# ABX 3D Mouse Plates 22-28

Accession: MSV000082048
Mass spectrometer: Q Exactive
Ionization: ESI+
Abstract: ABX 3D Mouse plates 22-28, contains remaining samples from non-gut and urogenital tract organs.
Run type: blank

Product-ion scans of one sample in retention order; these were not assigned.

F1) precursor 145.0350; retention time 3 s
62.9294; 2% / 84.9598; 12% / 97.0074; 5% / 104.0083; 6% / 118.9670; 4% / 121.9659; 15% / 122.0190; 100% / 126.9554; 3%

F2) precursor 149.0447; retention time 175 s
73.0470; 8% / 75.0262; 10% / 89.9397; 20% / 90.9032; 6% / 91.0574; 21% / 93.0365; 9% / 97.0071; 4% / 107.9504; 23% / 116.9658; 10% / 121.0279; 7% / 122.0197; 10% / 125.9610; 19% / 130.0284; 7% / 130.9666; 42% / 149.0447; 100%

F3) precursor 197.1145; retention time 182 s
50.9115; 4% / 87.1156; 4% / 91.0542; 100% / 174.9846; 22% / 190.9260; 5% / 197.1143; 55%

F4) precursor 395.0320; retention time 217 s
349.0244; 14% / 352.0137; 7% / 367.0377; 100% / 368.0416; 12% / 370.0252; 7% / 385.0485; 89% / 386.0523; 7% / 390.0511; 2% / 395.0325; 2%

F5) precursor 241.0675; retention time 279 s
84.9595; 8% / 135.1280; 5% / 159.0653; 10% / 178.1223; 40% / 179.1258; 48% / 180.1286; 100% / 181.0469; 36% / 207.0055; 5% / 241.0673; 26%

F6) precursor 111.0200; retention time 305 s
69.9342; 4% / 70.9420; 34% / 70.9580; 6% / 72.9374; 3% / 77.9989; 7% / 78.9990; 5% / 87.0040; 41% / 88.0042; 100% / 88.9523; 13% / 88.9683; 3% / 89.0019; 25% / 96.0091; 4% / 97.0094; 53% / 98.0073; 11%

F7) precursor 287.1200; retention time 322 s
56.9653; 7% / 71.9964; 5% / 74.9755; 7% / 75.0295; 5% / 84.9599; 6% / 128.9860; 24% / 132.8364; 5% / 146.9963; 49% / 165.0069; 100% / 174.9912; 47% / 175.9193; 6% / 183.0178; 11% / 193.0017; 34% / 207.8755; 6% / 208.8827; 12% / 221.9573; 6% / 264.8719; 7%

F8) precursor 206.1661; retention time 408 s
100.0676; 3% / 113.9636; 16% / 115.9640; 100% / 116.0523; 6% / 131.9742; 5% / 133.9743; 23% / 142.9688; 3% / 149.8612; 3% / 165.9915; 5% / 184.0015; 12% / 191.1428; 64% / 192.1462; 6%

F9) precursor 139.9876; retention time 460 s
57.9352; 17% / 67.9351; 2% / 72.9372; 3% / 74.0965; 17% / 98.9611; 9% / 116.9717; 100% / 139.9875; 5%

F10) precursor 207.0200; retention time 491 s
115.9639; 100% / 116.9715; 4% / 133.9743; 25% / 156.9906; 4% / 165.1134; 4% / 165.9907; 7% / 184.0013; 11%

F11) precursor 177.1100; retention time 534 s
54.0563; 4% / 73.9880; 5% / 88.0217; 12% / 94.8990; 5% / 108.0798; 5% / 119.0488; 13% / 135.0910; 7% / 135.9263; 24% / 136.0869; 13% / 153.9372; 37% / 153.9803; 10% / 160.0871; 7% / 177.1139; 100%

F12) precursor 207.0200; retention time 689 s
115.9639; 100% / 116.9722; 3% / 133.9744; 35% / 152.0703; 3% / 156.9901; 2% / 165.1145; 2% / 165.9905; 7% / 184.0013; 13%

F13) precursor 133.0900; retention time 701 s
59.9305; 8% / 64.9275; 100% / 88.8689; 4% / 89.0020; 20% / 89.0596; 80% / 118.9675; 7% / 123.9641; 55%

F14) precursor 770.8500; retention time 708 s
90.9765; 50% / 158.9640; 56% / 218.9365; 2% / 226.9512; 100% / 294.9380; 4% / 362.9265; 13% / 430.9149; 3%

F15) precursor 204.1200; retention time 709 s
72.9373; 7% / 112.9665; 26% / 113.9635; 100% / 122.0711; 9% / 130.9771; 5% / 131.9740; 36% / 146.0710; 3% / 154.9899; 10% / 162.1026; 4% / 163.0977; 7% / 187.0980; 7%
